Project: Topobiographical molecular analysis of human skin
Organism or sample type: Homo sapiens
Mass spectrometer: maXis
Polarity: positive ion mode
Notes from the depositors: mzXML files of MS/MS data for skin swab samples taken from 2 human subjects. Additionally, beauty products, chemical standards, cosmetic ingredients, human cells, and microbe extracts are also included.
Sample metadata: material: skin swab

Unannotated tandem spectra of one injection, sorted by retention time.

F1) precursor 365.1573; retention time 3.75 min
[363.2080,1000]|[363.1617,719]|[265.0734,656]|
[251.0852,656]|[246.9971,594]|[243.0900,1000]|
[215.0770,813]|[191.9400,594]|[181.1205,969]|
[165.0849,688]|[105.0304,719]

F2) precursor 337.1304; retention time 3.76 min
[335.1768,552]|[304.0726,1000]|[222.0013,966]

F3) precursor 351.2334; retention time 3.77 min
[349.1971,1000]|[286.1842,272]|[286.0665,259]|
[273.9541,272]|[271.2034,247]|[257.2531,296]|
[256.2146,272]|[223.1342,358]|[222.2294,272]|
[191.0705,247]|[189.1598,272]|[155.0671,247]|
[153.0903,272]|[95.0859,259]

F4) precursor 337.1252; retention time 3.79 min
[335.1826,1000]|[335.1288,411]|[335.0076,375]|
[314.2201,482]|[295.1493,375]|[263.1378,411]|
[260.1663,357]|[246.0636,375]|[243.1779,411]|
[240.0721,357]|[219.1459,393]|[183.0332,428]|
[177.1397,393]|[125.0031,357]

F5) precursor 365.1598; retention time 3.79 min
[363.2139,943]|[363.1736,1000]|[325.0824,571]|
[243.0974,543]|[163.0755,657]|[157.0739,714]|
[153.0682,543]|[150.0601,657]|[102.0666,657]

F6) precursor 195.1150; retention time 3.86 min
[195.1142,284]|[193.1649,42]|[179.0794,42]|
[177.0973,40]|[167.0860,42]|[133.0646,49]|
[125.0387,56]|[124.0481,78]|[124.0314,47]|
[123.0436,276]|[106.0371,267]|[105.0327,1000]

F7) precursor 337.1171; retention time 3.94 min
[335.1820,1000]|[314.0684,438]|[298.0768,479]|
[297.0651,688]|[282.0721,396]|[239.9779,271]|
[229.9748,500]|[228.1033,417]|[209.1268,521]|
[176.0063,479]|[153.1247,479]|[145.0658,459]|
[105.0324,438]

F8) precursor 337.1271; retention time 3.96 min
[335.2116,696]|[335.1427,826]|[298.0220,957]|
[297.0678,783]|[296.0620,913]|[215.8736,1000]|
[151.0920,957]|[136.9709,913]|[128.0602,957]|
[121.1061,957]

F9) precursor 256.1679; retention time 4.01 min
[227.0837,57]|[223.0987,78]|[215.0770,52]|
[194.1997,50]|[187.1690,57]|[173.9237,52]|
[164.0791,105]|[163.0740,1000]|[161.1340,55]|
[133.0967,52]|[119.0822,50]|[107.0861,50]|
[106.0394,55]|[105.0334,397]

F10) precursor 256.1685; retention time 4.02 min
[246.0698,41]|[239.1273,48]|[219.2184,45]|
[195.1428,47]|[164.0775,127]|[163.0752,1000]|
[162.0159,45]|[135.1227,47]|[106.0354,68]|
[105.0337,249]

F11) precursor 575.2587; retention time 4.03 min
[563.7765,81]|[491.2516,85]|[365.1313,93]|
[338.1056,321]|[337.1040,1000]|[326.1659,77]|
[322.2353,77]|[261.1099,205]|[230.1347,85]|
[215.1440,85]|[206.0903,89]|[145.0658,96]|
[133.0921,89]|[123.0833,77]

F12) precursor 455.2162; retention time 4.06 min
[453.2030,587]|[429.0923,381]|[413.1624,333]|
[391.1625,317]|[346.0802,381]|[337.1108,428]|
[324.0331,317]|[265.0345,492]|[264.0946,413]|
[261.1065,1000]|[244.0501,317]|[193.0323,317]|
[172.0957,349]|[169.1223,333]

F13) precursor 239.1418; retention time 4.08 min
[195.0651,53]|[164.0788,203]|[163.0757,1000]|
[161.9933,49]|[156.0665,49]|[123.0481,62]|
[117.0917,148]|[113.0532,46]|[106.0375,75]|
[105.0339,369]

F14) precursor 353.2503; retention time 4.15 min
[351.2129,1000]|[338.0604,444]|[326.1121,467]|
[315.2076,555]|[313.0934,489]|[306.2432,489]|
[280.0623,422]|[264.0740,422]|[258.1244,644]|
[195.1456,444]|[177.1265,489]|[151.1092,422]|
[98.0634,444]|[93.0688,511]

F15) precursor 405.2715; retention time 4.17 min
[388.2412,187]|[387.2373,1000]|[371.2430,58]|
[370.2310,73]|[369.2245,212]|[263.1562,81]|
[245.1378,312]|[227.1280,169]|[225.8958,52]|
[217.1422,244]|[189.1087,48]|[171.1019,79]|
[125.0961,145]|[123.0811,54]

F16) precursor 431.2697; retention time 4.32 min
[416.2377,169]|[415.2330,1000]|[398.2115,76]|
[397.2229,266]|[299.1732,83]|[293.1753,79]|
[255.2084,103]|[245.1387,748]|[228.1317,207]|
[227.1270,917]|[171.1019,190]|[143.0781,76]|
[97.0993,72]|[95.0859,79]

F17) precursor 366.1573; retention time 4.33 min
[335.0771,741]|[323.2357,704]|[302.0929,815]|
[275.1996,778]|[267.1199,704]|[252.1418,1000]|
[243.0906,704]|[166.0776,852]|[152.0713,704]|
[110.1047,778]|[106.0763,852]

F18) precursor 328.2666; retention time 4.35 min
[285.2767,391]|[278.1247,104]|[270.1787,226]|
[269.1747,1000]|[267.2618,113]|[258.0863,76]|
[256.1544,73]|[245.1634,83]|[237.1039,101]|
[185.1519,147]|[184.8643,79]|[183.0737,101]|
[167.1446,119]|[125.0988,73]

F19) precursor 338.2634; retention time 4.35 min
[253.1531,417]|[211.0896,458]|[208.0749,521]|
[195.0994,521]|[166.0058,396]|[159.0437,396]|
[156.0755,1000]|[135.1113,438]|[116.9999,417]|
[111.0741,500]|[110.0721,854]

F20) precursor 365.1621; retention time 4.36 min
[363.2031,1000]|[355.7448,707]|[327.1831,536]|
[309.0576,488]|[296.0589,561]|[270.1079,512]|
[263.2026,488]|[253.2575,561]|[215.1092,512]|
[184.0758,536]|[165.0926,512]|[151.9978,561]|
[119.0171,658]|[109.0620,585]

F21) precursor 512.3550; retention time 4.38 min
[489.3051,153]|[447.1956,108]|[364.2088,146]|
[363.2058,1000]|[349.1902,112]|[345.1963,400]|
[327.1884,149]|[263.1605,98]|[237.1003,288]|
[219.0904,312]|[206.1190,102]|[201.0797,292]|
[183.0681,339]|[141.0213,92]

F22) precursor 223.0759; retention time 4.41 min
[209.0177,370]|[208.0353,446]|[207.0327,1000]|
[202.0943,294]|[196.9747,261]|[192.0023,315]|
[191.0003,544]|[160.9878,239]|[160.9499,250]|
[143.1090,239]|[139.1084,228]|[133.0151,228]|
[109.0994,250]|[99.0800,261]

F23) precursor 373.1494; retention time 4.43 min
[358.1025,493]|[353.2518,391]|[328.0554,435]|
[327.0488,478]|[315.0879,522]|[313.0696,493]|
[312.0533,435]|[309.0471,377]|[299.0527,1000]|
[285.0732,362]|[271.0608,377]|[257.1291,377]|
[153.0179,507]|[122.0819,362]

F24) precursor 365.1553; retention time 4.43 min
[349.2351,800]|[329.2146,1000]|[293.1272,800]|
[271.8917,880]|[172.9811,800]|[172.1011,800]

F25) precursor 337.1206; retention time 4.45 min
[335.1902,1000]|[335.1133,500]|[320.1973,552]|
[291.1938,500]|[278.1254,500]|[242.0973,552]|
[239.0567,500]|[233.2154,526]|[229.1406,526]|
[205.1952,500]|[169.0836,579]

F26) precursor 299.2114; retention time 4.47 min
[297.0822,87]|[284.2550,108]|[281.1613,79]|
[274.0922,79]|[266.2463,1000]|[258.2529,195]|
[257.2453,202]|[249.2172,101]|[236.2352,134]|
[234.2243,116]|[183.1746,101]|[169.1558,76]|
[127.1460,79]|[115.0766,76]

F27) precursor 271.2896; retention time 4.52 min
[255.2451,72]|[254.2487,120]|[241.2378,159]|
[240.2328,1000]|[237.0107,83]|[235.2358,69]|
[227.2095,87]|[213.2237,69]|[195.0706,91]|
[161.1340,72]|[147.1180,76]|[145.0994,72]|
[121.0602,69]|[109.0993,69]

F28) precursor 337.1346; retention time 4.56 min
[335.2184,693]|[273.1911,769]|[255.1306,846]|
[253.0769,846]|[219.9177,846]|[217.0905,846]|
[184.1188,769]|[159.0762,808]|[146.1141,1000]|
[121.0296,808]

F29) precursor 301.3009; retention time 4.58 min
[269.1414,46]|[242.9269,41]|[241.2348,204]|
[240.2318,1000]|[235.0040,42]|[167.1450,44]|
[117.9588,41]|[107.0486,52]

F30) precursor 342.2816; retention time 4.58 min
[324.2406,63]|[308.2295,69]|[303.2341,78]|
[283.1886,141]|[250.1849,60]|[241.2325,138]|
[240.2321,1000]|[221.0868,60]|[173.0646,60]|
[163.0751,219]|[135.0789,63]|[123.1150,69]|
[115.0873,66]|[105.0338,186]

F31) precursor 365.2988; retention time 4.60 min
[363.2078,87]|[321.2822,104]|[307.2721,405]|
[263.2131,100]|[262.2140,1000]|[260.0895,70]|
[240.2284,227]|[237.0781,90]|[221.8799,70]|
[136.0790,77]|[127.0543,67]|[126.0521,258]|
[111.0751,74]|[106.0005,74]

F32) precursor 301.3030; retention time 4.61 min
[265.1478,53]|[257.2437,50]|[242.2400,66]|
[241.2363,338]|[241.1393,50]|[240.2309,1000]|
[200.1347,48]|[183.0674,50]|[177.1716,50]|
[169.9274,48]|[124.0004,53]|[121.1018,53]|
[109.1035,50]|[104.0811,48]

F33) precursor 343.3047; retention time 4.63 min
[283.1902,68]|[241.2351,195]|[240.2321,1000]|
[163.0758,68]

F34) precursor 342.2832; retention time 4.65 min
[309.2008,46]|[284.1892,90]|[283.1895,372]|
[241.2334,269]|[240.2321,1000]|[199.1644,68]|
[181.1615,76]|[163.0746,403]|[105.0322,179]

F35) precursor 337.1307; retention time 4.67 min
[335.2200,1000]|[335.1793,1000]|[334.0896,484]|
[331.2087,613]|[315.0551,645]|[308.1633,935]|
[303.2411,613]|[294.9821,677]|[290.1871,645]|
[269.0632,807]|[237.1485,742]|[171.1035,807]|
[159.0687,774]|[115.0532,613]

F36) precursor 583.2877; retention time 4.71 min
[449.1958,165]|[448.2204,192]|[435.1871,319]|
[315.1335,170]|[298.1284,203]|[297.1236,1000]|
[271.1129,192]|[270.1294,165]|[269.1268,209]|
[251.1150,291]|[238.1088,247]|[209.1082,203]|
[201.1005,203]|[145.0720,181]

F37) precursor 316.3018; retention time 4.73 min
[299.2772,109]|[298.2784,121]|[294.1049,109]|
[281.2664,346]|[280.2623,1000]|[274.0526,125]|
[264.2405,93]|[250.2521,343]|[250.0999,93]|
[197.1892,140]|[151.0602,97]|[149.0587,583]|
[120.0821,101]|[105.0328,160]

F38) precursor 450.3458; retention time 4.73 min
[432.3141,115]|[416.3090,99]|[415.3024,355]|
[414.2984,1000]|[395.0934,53]|[394.0882,57]|
[393.0872,382]|[337.0242,73]|[321.2575,67]|
[212.1304,55]|[169.1015,69]|[159.1165,71]|
[147.1169,130]|[95.0858,65]

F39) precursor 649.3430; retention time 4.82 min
[605.2775,424]|[434.2266,306]|[376.7526,282]|
[337.1044,812]|[335.2224,259]|[251.1387,282]|
[227.1376,306]|[218.1141,306]|[217.1054,412]|
[155.0681,1000]|[145.0299,294]|[111.0434,400]|
[101.0628,577]|[95.0471,259]

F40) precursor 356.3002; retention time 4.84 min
[341.2445,242]|[322.2728,137]|[315.3629,110]|
[298.2090,169]|[297.2052,1000]|[296.7020,105]|
[280.2353,105]|[213.1830,320]|[195.1720,173]|
[159.0764,443]|[157.0689,114]|[152.0123,110]|
[129.0813,100]|[105.0650,100]

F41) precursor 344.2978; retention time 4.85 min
[342.2056,173]|[326.8591,157]|[323.6822,165]|
[311.2245,157]|[285.2055,504]|[273.1351,173]|
[240.2359,181]|[228.1994,165]|[227.1986,197]|
[205.9105,181]|[183.1729,181]|[164.0792,582]|
[163.0764,1000]|[105.0340,449]

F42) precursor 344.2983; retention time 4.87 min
[285.2060,647]|[261.9363,108]|[259.9034,113]|
[208.0616,103]|[194.1248,127]|[177.0286,142]|
[165.0874,103]|[164.0778,103]|[163.0736,1000]|
[149.0972,103]|[133.0921,108]|[123.0987,108]|
[115.0850,103]|[105.0337,392]

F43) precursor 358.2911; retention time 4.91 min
[356.2798,230]|[342.2455,238]|[341.2443,967]|
[340.2598,115]|[297.2563,99]|[297.2108,156]|
[200.2064,110]|[196.1746,74]|[183.1753,137]|
[163.0761,271]|[160.0747,82]|[159.0757,1000]|
[113.0692,178]|[105.0323,159]

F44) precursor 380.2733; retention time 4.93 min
[368.0321,715]|[364.2376,1000]|[363.2312,514]|
[362.2462,600]|[357.8964,543]|[340.0703,629]|
[337.2507,886]|[322.1104,543]|[235.0223,543]|
[228.0464,686]

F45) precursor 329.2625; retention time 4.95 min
[312.2139,79]|[311.2330,79]|[294.2746,77]|
[286.2750,72]|[273.1228,102]|[223.8922,56]|
[200.2020,321]|[183.1747,298]|[149.0592,147]|
[148.0551,59]|[147.0761,1000]|[131.0510,86]|
[130.0493,989]|[129.0661,566]

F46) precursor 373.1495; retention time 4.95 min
[358.1065,723]|[343.0830,877]|[328.0536,1000]|
[300.0624,662]|[271.0604,508]|[229.0522,523]|
[228.0404,508]|[227.0716,554]|[211.0241,493]|
[201.0517,462]|[184.0325,616]|[183.0272,1000]|
[168.0033,739]|[133.0638,493]

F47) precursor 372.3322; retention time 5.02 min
[370.2879,78]|[370.2438,57]|[369.1276,48]|
[331.9036,55]|[311.2737,46]|[254.2197,170]|
[253.2160,1000]|[227.1136,53]|[210.1574,57]|
[207.1449,48]|[155.0919,46]|[119.0539,46]|
[107.0860,53]|[105.0650,44]

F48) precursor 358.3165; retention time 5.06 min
[344.1190,97]|[341.2447,93]|[300.2262,122]|
[299.2211,139]|[296.0997,89]|[223.0482,106]|
[185.1102,89]|[164.0723,93]|[163.0767,1000]|
[115.0895,106]|[112.0723,84]|[107.0490,84]|
[105.0313,215]|[104.9713,110]

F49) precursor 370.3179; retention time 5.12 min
[363.1622,245]|[335.0802,216]|[327.3013,245]|
[326.0077,235]|[311.2204,1000]|[279.1346,206]|
[274.1283,196]|[269.0694,216]|[259.1154,216]|
[254.2482,833]|[209.1877,324]|[159.0761,392]|
[124.9918,186]|[109.1034,294]

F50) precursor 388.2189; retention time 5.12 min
[333.1317,100]|[332.1310,155]|[331.1305,1000]|
[330.8501,52]|[329.9106,60]|[312.6605,55]|
[290.0445,52]|[288.1515,63]|[284.2801,55]|
[275.0705,105]|[269.1150,58]|[175.0170,231]|
[149.0170,55]|[128.0577,55]

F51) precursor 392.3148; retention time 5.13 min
[370.2549,191]|[357.1780,200]|[347.2791,264]|
[346.2823,300]|[326.1512,200]|[304.1658,200]|
[247.9788,236]|[175.0974,182]|[157.0774,200]|
[156.0778,909]|[151.1090,227]|[149.0231,337]|
[110.0703,1000]|[95.0578,218]

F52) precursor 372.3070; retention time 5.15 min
[370.2944,720]|[356.2647,191]|[355.2590,1000]|
[354.2789,68]|[337.2414,114]|[311.2675,120]|
[311.2256,157]|[254.2413,116]|[197.1885,186]|
[160.0779,100]|[159.0763,857]|[158.0947,70]|
[114.0516,93]|[113.0715,136]

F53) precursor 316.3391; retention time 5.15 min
[300.2864,306]|[299.0662,204]|[297.2365,213]|
[282.2774,380]|[262.2259,259]|[246.2263,195]|
[193.1564,176]|[180.9973,176]|[165.1563,232]|
[150.0608,250]|[149.0608,1000]|[129.0904,204]|
[105.0313,435]|[101.0947,195]

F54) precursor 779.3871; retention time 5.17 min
[628.9470,52]|[593.3516,56]|[590.0098,48]|
[561.3666,48]|[439.1970,72]|[438.1969,325]|
[437.1957,1000]|[437.0273,46]|[423.2843,50]|
[366.1360,52]|[365.1377,104]|[341.1892,44]|
[291.9099,48]|[144.9796,46]

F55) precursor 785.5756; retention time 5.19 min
[372.3297,202]|[371.3262,833]|[269.2667,181]|
[268.2633,1000]

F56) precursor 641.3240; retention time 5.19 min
[525.1777,144]|[471.1763,198]|[435.6902,161]|
[435.1884,235]|[434.6859,564]|[434.1835,1000]|
[367.1474,259]|[301.1161,230]|[300.1127,350]|
[245.0322,198]|[236.0901,230]|[233.0746,457]|
[166.0377,247]|[119.0845,370]

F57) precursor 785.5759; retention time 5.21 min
[594.2476,43]|[438.1932,57]|[437.1960,66]|
[372.3287,147]|[372.2804,55]|[371.3272,737]|
[370.2934,92]|[270.2654,57]|[269.2674,83]|
[268.2640,1000]|[267.8901,43]|[120.0930,41]|
[111.1145,54]|[107.0901,55]

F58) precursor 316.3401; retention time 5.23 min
[279.2378,167]|[235.8887,193]|[230.0594,184]|
[229.1165,175]|[204.1200,167]|[149.0589,1000]|
[139.9796,184]|[137.1316,184]|[105.0337,368]

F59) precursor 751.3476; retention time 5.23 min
[725.8508,52]|[439.2005,106]|[438.1979,404]|
[437.1942,1000]|[437.0359,52]|[348.1803,54]|
[337.1026,57]|[333.9460,62]|[232.0448,59]|
[229.0834,54]|[157.9723,54]|[133.0829,72]|
[126.0612,54]|[113.0721,69]

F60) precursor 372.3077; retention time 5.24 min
[372.3117,458]|[370.2997,107]|[356.2606,307]|
[355.2592,932]|[269.2650,90]|[268.2641,564]|
[198.1931,123]|[197.1894,151]|[160.0747,68]|
[159.0762,1000]|[116.0672,68]|[115.0865,115]|
[114.0546,99]|[113.0702,142]

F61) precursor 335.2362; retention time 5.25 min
[293.1446,917]|[275.2029,833]|[239.1398,1000]|
[222.0754,958]|[133.0853,875]|[130.0501,1000]|
[105.0305,833]

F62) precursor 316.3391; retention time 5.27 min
[314.3144,149]|[314.2273,149]|[298.2384,142]|
[293.1105,202]|[282.2761,157]|[281.2182,306]|
[279.2280,149]|[261.2239,254]|[254.1853,172]|
[251.0789,172]|[150.0650,172]|[149.0594,1000]|
[106.0885,164]|[105.0334,411]

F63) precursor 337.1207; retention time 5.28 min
[335.2222,1000]|[335.1901,312]|[261.2209,219]|
[257.8690,359]|[224.8720,344]|[175.0687,359]|
[171.1320,297]|[159.9626,312]

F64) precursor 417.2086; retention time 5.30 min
[415.2111,121]|[379.9584,45]|[327.6613,47]|
[281.1349,101]|[256.9885,47]|[211.0576,47]|
[135.0786,119]|[120.0880,364]|[119.0851,1000]|
[117.0699,53]|[107.0854,109]|[104.0620,70]|
[103.0551,45]|[91.0539,86]

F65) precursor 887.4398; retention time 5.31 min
[885.4216,963]|[884.4245,1000]|[882.0114,815]|
[716.6295,740]|[663.0787,889]|[495.1989,740]|
[459.2054,740]|[434.9186,740]|[423.1044,852]|
[390.1837,777]|[197.1029,852]|[159.1263,852]|
[155.0745,815]|[107.0901,703]

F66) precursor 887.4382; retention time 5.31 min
[876.4698,750]|[866.4220,714]|[587.3600,786]|
[460.2284,714]|[445.2535,893]|[431.1908,786]|
[321.1405,714]|[309.2075,679]|[292.9741,679]|
[280.9780,679]|[274.1317,1000]|[168.1128,857]|
[155.0690,679]|[139.1458,929]

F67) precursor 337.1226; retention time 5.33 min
[335.2194,1000]|[335.1261,279]|[315.1301,377]|
[315.0451,213]|[297.0653,361]|[295.1289,311]|
[292.8926,311]|[286.1405,492]|[169.0965,410]|
[121.0274,344]

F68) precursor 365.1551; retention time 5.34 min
[362.2765,1000]|[325.3299,840]|[307.1520,760]|
[301.1605,760]|[279.1947,920]|[249.1326,800]|
[235.8552,760]|[230.1197,880]|[224.8840,760]|
[207.1163,800]|[176.1014,880]|[143.0709,959]|
[107.9684,840]|[97.0638,880]

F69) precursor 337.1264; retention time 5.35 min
[335.2237,1000]|[313.1604,284]|[304.9227,314]|
[294.2451,314]|[273.0599,284]|[272.0096,328]|
[224.1453,299]|[222.1198,328]|[171.1269,343]|
[151.1166,284]

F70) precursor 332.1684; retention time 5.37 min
[330.3043,46]|[297.2336,44]|[277.2181,62]|
[235.0009,44]|[196.1383,46]|[150.0627,133]|
[149.0595,1000]|[106.0393,46]|[105.0320,358]

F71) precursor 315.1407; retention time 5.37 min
[267.0579,51]|[227.0865,42]|[210.0594,42]|
[158.1047,44]|[155.1438,44]|[150.0621,138]|
[149.0601,1000]|[111.1187,53]|[106.0844,51]|
[106.0320,42]|[105.0328,316]

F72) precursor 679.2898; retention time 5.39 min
[522.2499,52]|[520.2073,57]|[512.2480,57]|
[367.1368,57]|[366.1378,166]|[365.1339,1000]|
[338.1103,86]|[337.1031,463]|[334.0875,52]|
[307.1100,52]|[243.1531,55]|[212.0899,55]|
[124.0800,52]|[105.0711,57]

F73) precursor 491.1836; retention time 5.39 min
[475.1068,213]|[371.0766,95]|[345.0616,41]|
[336.0966,57]|[335.0988,53]|[334.0965,1000]|
[249.0387,48]|[149.0601,176]|[105.0332,147]

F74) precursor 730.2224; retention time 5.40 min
[436.0830,106]|[435.0790,203]|[434.0772,1000]|
[417.0678,271]|[416.0652,674]|[345.0683,83]|
[337.1012,114]|[244.0529,77]|[215.0222,86]|
[197.0154,94]|[179.0002,157]|[160.9908,111]|
[149.0590,366]|[105.0341,194]

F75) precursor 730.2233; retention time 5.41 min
[574.3049,86]|[435.0716,263]|[434.0759,1000]|
[417.0672,105]|[416.0656,543]|[365.2150,75]|
[337.1043,91]|[213.0378,75]|[198.0150,64]|
[197.0119,127]|[179.0030,119]|[160.9910,80]|
[149.0593,399]|[105.0328,136]

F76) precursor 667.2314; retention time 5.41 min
[665.3126,54]|[512.2481,52]|[411.7029,59]|
[369.6777,50]|[365.2112,50]|[355.0728,104]|
[354.0835,254]|[353.0775,1000]|[352.9001,56]|
[226.0003,52]|[221.1370,72]|[214.0372,67]|
[150.1063,52]|[143.0232,48]

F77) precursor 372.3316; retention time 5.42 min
[355.1934,132]|[335.3462,157]|[332.9330,138]|
[314.2271,138]|[313.2343,245]|[299.2417,126]|
[279.2278,126]|[255.2304,132]|[163.1110,132]|
[161.7959,132]|[159.0762,151]|[149.0604,1000]|
[144.1024,170]|[105.0322,176]

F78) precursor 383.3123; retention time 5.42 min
[381.1314,1000]|[380.0981,89]|[368.2953,102]|
[365.2798,115]|[325.2344,115]|[323.2679,70]|
[239.0781,83]|[235.0953,159]|[179.9344,70]|
[175.1070,446]|[173.0947,73]|[157.0989,70]|
[129.1002,124]|[112.0764,134]

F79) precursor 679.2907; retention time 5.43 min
[619.4056,56]|[541.1647,71]|[491.0313,56]|
[434.0650,56]|[407.1572,56]|[367.1483,62]|
[366.1377,294]|[365.2143,56]|[365.1354,1000]|
[363.2079,59]|[338.1051,199]|[337.1031,362]|
[237.8255,68]|[212.1248,62]

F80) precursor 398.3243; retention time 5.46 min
[396.3052,143]|[382.2845,284]|[381.2760,1000]|
[381.2268,88]|[365.2674,82]|[337.2866,88]|
[268.2288,96]|[242.1188,69]|[224.2126,69]|
[167.1013,69]|[159.0760,377]|[149.1320,88]|
[133.0630,77]|[101.9501,64]

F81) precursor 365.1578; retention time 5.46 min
[363.1564,1000]|[324.1582,475]|[301.1707,475]|
[299.1454,600]|[291.1462,575]|[278.9521,625]|
[247.1282,475]|[243.0725,525]|[234.1362,600]|
[213.9238,500]|[195.0970,650]|[174.9424,525]|
[137.0221,550]|[105.0304,925]

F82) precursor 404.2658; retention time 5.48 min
[402.2737,79]|[376.7102,79]|[371.2353,141]|
[238.1511,203]|[237.1481,792]|[228.0734,68]|
[211.1299,70]|[192.1100,299]|[191.1064,1000]|
[179.0873,70]|[135.0806,245]|[108.0552,65]|
[107.0491,99]|[95.0490,107]

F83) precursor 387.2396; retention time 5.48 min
[385.3144,410]|[384.3111,420]|[370.2750,98]|
[369.2746,323]|[325.2855,101]|[238.1498,88]|
[237.1476,323]|[223.2006,130]|[192.1099,117]|
[191.1062,1000]|[173.0959,186]|[159.0755,404]|
[145.0644,121]|[135.0788,195]

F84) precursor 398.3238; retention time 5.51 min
[383.2798,71]|[382.2790,166]|[381.2744,1000]|
[363.2637,74]|[337.2913,50]|[223.2022,116]|
[205.1924,74]|[176.1025,53]|[160.0795,114]|
[159.0778,288]|[115.0861,65]|[113.0691,114]|
[107.0861,47]

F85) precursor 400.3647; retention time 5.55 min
[398.3089,86]|[382.2814,184]|[381.2739,275]|
[282.2495,314]|[281.2474,1000]|[247.2064,110]|
[240.2416,102]|[223.2041,86]|[201.8822,82]|
[195.1678,94]|[176.1067,114]|[173.1301,98]|
[113.9639,82]|[109.0972,78]

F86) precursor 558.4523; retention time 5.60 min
[542.4010,526]|[541.3924,1000]|[444.1511,160]|
[416.2539,149]|[415.2514,269]|[371.2249,217]|
[298.1456,154]|[259.2236,331]|[223.1669,154]|
[221.1348,246]|[215.1979,371]|[141.1251,143]|
[133.0864,257]|[127.1506,154]

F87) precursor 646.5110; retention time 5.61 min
[630.4540,280]|[629.4459,1000]|[591.3438,220]|
[441.2789,220]|[439.2457,270]|[429.9864,270]|
[398.1256,210]|[371.9827,340]|[356.2214,210]|
[328.1906,230]|[307.1380,250]|[257.1479,210]|
[221.1412,240]|[115.0745,220]

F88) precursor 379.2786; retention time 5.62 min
[343.3376,352]|[311.1262,352]|[303.1373,389]|
[290.1600,352]|[257.1352,463]|[210.1171,352]|
[170.0622,463]|[155.0968,352]|[144.0775,555]|
[142.0146,444]|[133.0887,852]|[124.0757,352]|
[123.0833,370]|[102.0686,1000]

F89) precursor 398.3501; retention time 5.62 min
[318.1972,306]|[281.2535,459]|[262.1938,353]|
[254.1694,282]|[232.1297,271]|[227.1256,294]|
[223.2175,259]|[211.1126,271]|[209.1084,282]|
[188.1031,271]|[177.1124,1000]|[165.0695,388]|
[141.1110,247]|[127.1484,259]

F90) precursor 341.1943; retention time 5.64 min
[327.1510,103]|[326.1493,246]|[325.1416,338]|
[192.1114,163]|[191.1078,1000]|[174.0967,126]|
[173.0960,307]|[163.0751,599]|[161.0954,97]|
[135.0811,244]|[134.0657,120]|[133.0648,272]|
[131.0480,109]|[105.0323,396]

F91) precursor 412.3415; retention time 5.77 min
[397.2935,120]|[396.2911,366]|[395.2895,1000]|
[352.1610,52]|[351.3010,79]|[237.2224,68]|
[160.0786,66]|[159.0749,492]|[121.1007,77]|
[119.0886,44]|[114.0540,57]|[113.0696,103]|
[113.0530,42]|[107.0858,52]
